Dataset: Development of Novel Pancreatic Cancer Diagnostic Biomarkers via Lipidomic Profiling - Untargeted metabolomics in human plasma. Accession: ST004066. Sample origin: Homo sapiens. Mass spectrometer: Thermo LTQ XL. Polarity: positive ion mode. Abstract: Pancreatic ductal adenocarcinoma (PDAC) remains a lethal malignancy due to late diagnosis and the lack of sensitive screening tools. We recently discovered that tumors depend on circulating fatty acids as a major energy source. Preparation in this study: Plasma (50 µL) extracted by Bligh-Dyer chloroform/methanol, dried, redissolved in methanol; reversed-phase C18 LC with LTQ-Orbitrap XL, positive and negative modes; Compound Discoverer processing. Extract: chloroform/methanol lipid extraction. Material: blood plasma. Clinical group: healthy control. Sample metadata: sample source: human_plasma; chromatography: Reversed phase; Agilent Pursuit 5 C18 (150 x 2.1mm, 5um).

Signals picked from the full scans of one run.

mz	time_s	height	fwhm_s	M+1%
413.265	278	8.8e6	8	24
284.294	278	4.8e6	4	-
306.276	278	2.2e6	2	-
325.309	278	8.0e5	3	-
149.023	278	1.7e6	15	-
391.283	279	2.6e7	6	25
257.266	280	1.1e6	2	-
473.316	281	2.0e6	3	-
371.315	282	3.5e6	5	-
310.309	282	3.4e6	4	-
332.291	282	2.2e6	2	-
393.296	282	1.8e6	3	-
381.296	283	1.7e6	3	-
312.325	284	3.4e6	4	-
298.309	285	1.9e6	3	-
256.262	286	2.2e7	4	18
230.247	286	8.7e5	7	-
336.325	289	8.3e5	3	-
365.312	289	8.1e5	3	-
311.304	290	1.2e7	4	20
312.324	290	1.2e6	4	-
199.168	292	5.8e5	11	-
104.114	292	4.4e5	7	-
326.340	296	1.0e7	4	24
280.174	297	1.1e6	2	-
280.262	297	6.9e5	2	-
270.278	299	2.2e6	4	-
244.262	299	8.8e5	21	-
195.035	299	5.3e5	17	-
298.309	301	8.2e6	4	20
320.291	301	1.5e6	4	-
302.143	301	4.7e5	5	-
281.171	301	6.2e5	10	-
352.356	302	1.1e6	4	-
312.325	303	6.5e5	3	-
280.161	305	9.1e5	7	-
83.046	305	4.2e5	3	-
199.168	305	4.2e5	4	-
360.322	308	4.1e6	5	23
338.340	309	1.7e7	5	25
457.340	309	2.5e6	6	26
98.984	309	6.8e5	3	-
435.358	309	1.2e7	5	26
323.233	309	1.1e6	4	-
340.356	313	4.4e6	4	23
391.283	315	8.7e5	7	-
284.293	315	2.3e7	5	19
366.321	316	1.1e6	5	-
407.384	318	2.2e6	13	21
298.309	319	8.8e5	5	-
340.320	321	5.4e5	5	-
244.262	321	5.2e5	12	-
230.247	321	4.3e5	8	-
199.168	323	4.7e5	23	-
301.140	323	4.3e6	35	-
149.023	323	8.4e5	35	-
135.101	323	4.3e5	14	-
309.202	323	4.2e5	8	-
308.293	331	1.0e6	4	-
309.202	333	3.7e5	5	-
429.371	335	9.1e5	5	-
586.436	335	4.4e5	2	-
280.161	337	1.1e6	36	-
340.356	338	6.2e5	2	-
281.171	339	8.6e5	35	-
302.143	339	6.9e5	34	-
157.083	339	4.9e5	22	-
400.340	339	9.6e5	15	-
83.046	339	5.5e5	21	-
675.541	343	1.1e6	5	41
242.283	344	7.0e6	11	17
536.429	346	4.4e5	3	-
701.556	349	1.6e6	6	41
442.352	350	2.3e6	5	23
260.285	351	4.6e5	21	-
258.278	352	3.5e7	30	19
536.429	356	6.9e5	14	-
195.035	356	4.1e5	24	-
426.356	358	7.6e5	16	-
209.051	358	4.8e5	55	-
302.143	358	4.3e5	13	-
689.557	359	5.9e5	4	-
368.351	363	4.0e5	7	-
780.552	368	6.3e5	6	49
302.143	371	2.5e5	2	-
685.433	374	2.2e5	3	-
663.451	374	6.6e5	6	45
703.572	377	2.4e6	5	41
806.566	382	4.9e5	8	47
205.085	385	1.7e5	8	-
379.353	389	3.6e6	8	22
782.567	389	5.8e5	7	54
758.566	395	9.3e5	9	46
149.023	402	2.1e5	3	-
185.092	403	4.2e5	31	-
143.045	403	2.8e5	13	-
135.101	404	2.6e5	13	-
157.083	404	2.3e5	10	-
429.371	405	3.7e5	5	-
272.294	408	3.2e5	14	-
452.480	410	4.3e5	8	-
259.189	411	8.9e5	13	-
149.023	411	3.4e5	3	-
784.582	412	1.4e6	6	46
61.064	413	3.2e6	12	-
810.597	414	4.9e5	3	-
369.350	414	7.9e5	3	-
742.572	415	7.5e5	5	53
768.587	417	1.5e6	4	51
301.140	417	4.3e6	10	16
205.085	417	8.6e5	11	-
281.171	417	7.7e5	11	-
391.283	417	3.9e5	4	-
279.158	418	4.6e6	10	18
259.189	418	1.1e6	5	-
149.023	418	5.1e5	5	-
157.083	418	3.9e5	4	-
259.281	419	8.6e5	4	-
731.604	420	4.1e5	6	-
760.583	427	7.5e5	8	46
810.597	435	4.6e5	7	46
157.083	436	1.9e5	6	-
281.171	437	2.6e5	10	-
273.297	438	2.0e5	9	-
149.023	438	2.0e5	4	-
787.602	441	3.3e5	9	-
786.598	442	7.3e5	12	-
272.294	450	1.5e6	39	-
309.202	450	4.7e5	7	-
143.045	450	4.7e5	15	-
259.281	452	7.7e5	29	-
812.614	458	3.5e5	5	-
480.512	462	2.6e6	10	34
195.035	464	3.7e5	13	-
259.189	466	1.5e6	23	-
149.023	467	7.3e5	13	-
259.281	467	7.0e5	5	-
279.158	467	5.7e6	15	18
205.085	467	1.2e6	15	-
391.283	467	4.3e5	8	-
309.202	470	4.9e5	11	-
759.634	475	5.2e5	6	-
195.035	475	3.7e5	19	-
788.614	481	3.9e5	7	-
143.045	489	5.7e5	22	-
811.666	489	5.2e5	8	-
309.202	496	5.4e5	18	-
205.085	500	9.9e5	46	-
149.023	501	6.0e5	23	-
270.315	504	6.1e6	14	20
209.051	507	6.8e5	594	-
286.309	517	2.6e7	36	20
564.461	517	4.8e5	14	-
508.543	521	2.5e6	10	34
259.201	521	8.6e5	3	-
309.202	526	5.7e5	28	-
301.140	526	6.2e6	50	17
149.023	529	4.9e5	10	-
259.189	530	1.0e6	10	-
259.201	534	9.2e5	9	-
259.281	534	5.4e5	9	-
281.171	536	1.3e6	52	-
185.092	536	1.0e6	33	-
143.045	536	6.8e5	32	-
157.083	537	6.4e5	96	-
463.446	544	7.6e6	9	26
787.666	544	3.7e5	6	-
813.682	548	6.3e5	12	-
259.189	551	1.1e6	13	-
79.075	551	6.9e5	80	-
122.125	551	4.8e5	8	-
259.201	567	9.7e5	9	-
259.190	578	1.0e6	14	-
259.263	578	6.7e5	14	-
259.202	584	9.9e5	14	-
259.190	587	1.1e6	10	-
536.574	603	1.1e6	10	-
258.278	607	5.9e6	96	-
259.206	613	1.1e6	19	-
259.281	646	9.4e5	29	-
259.265	650	9.1e5	4	-
259.189	653	9.5e5	6	-
259.204	655	9.6e5	5	-
413.264	699	5.2e5	98	-
115.014	732	3.8e5	7	-
115.014	743	3.6e5	12	-
115.014	755	3.7e5	8	-
367.335	762	8.7e5	15	-
157.083	773	9.7e5	381	-
90.976	782	3.5e5	13	-
122.125	782	3.3e5	6	-
122.125	796	3.2e5	4	-
90.976	802	3.7e5	11	-
115.014	804	3.8e5	44	-
533.525	813	1.9e6	15	31
279.158	828	4.9e6	488	16
259.189	828	1.1e6	400	-
205.085	828	9.9e5	487	-
90.976	828	4.0e5	44	-
413.265	869	6.2e5	276	-
301.140	869	1.2e7	489	17
281.171	869	2.1e6	491	-
100.999	880	3.2e5	7	-
309.202	885	1.0e6	487	-
100.999	917	2.9e5	3	-
158.963	919	3.7e5	5	-
157.067	945	3.4e5	4	-
90.976	953	3.7e5	19	-
100.998	961	3.2e5	6	-
157.067	964	3.6e5	3	-
158.964	966	3.2e5	7	-
90.976	967	3.8e5	37	-
149.023	977	5.7e5	485	-
157.071	993	3.2e5	4	-
100.999	996	3.1e5	8	-
90.976	998	3.2e5	4	-
100.999	1003	3.1e5	10	-
157.069	1012	3.6e5	3	-
100.998	1018	3.3e5	8	-
185.092	1031	1.4e6	489	-
157.067	1031	4.2e5	12	-
100.998	1031	3.7e5	9	-
143.045	1033	9.5e5	489	-
195.035	1035	5.7e5	15	-
115.014	1035	4.8e5	225	-
149.023	1040	3.7e5	5	-
135.101	1048	4.6e5	6	-
226.951	1051	2.7e6	9	-
83.046	1051	4.3e6	14	-
158.963	1051	2.5e6	9	-
294.938	1051	6.0e5	3	-
90.976	1052	2.3e6	10	-
157.083	1054	1.0e6	121	-
145.017	1061	2.3e7	10	-
129.039	1061	7.9e6	8	-
177.043	1061	2.8e6	10	-
258.997	1061	2.7e6	4	-
274.974	1061	1.7e6	9	-
189.096	1061	3.4e7	8	9
205.074	1061	2.9e7	10	7
161.065	1061	6.5e6	8	-
191.022	1061	4.3e6	7	-
147.050	1061	1.4e6	5	-
303.077	1061	1.4e6	2	-
121.122	1069	3.9e7	17	-
149.023	1077	4.3e5	5	-
121.122	1078	4.3e7	11	-
121.122	1103	5.1e7	7	-
62.068	1103	6.9e5	88	-
191.022	1103	4.9e5	10	-
316.308	1129	6.0e5	16	-
121.122	1132	4.8e7	11	-
121.122	1154	4.8e7	22	-
62.068	1163	5.9e5	3	-
121.122	1163	4.6e7	4	-
121.122	1165	5.0e7	4	-
121.122	1173	5.8e7	7	-
121.122	1182	5.1e7	9	-
62.068	1182	6.4e5	6	-
121.122	1195	4.9e7	10	-
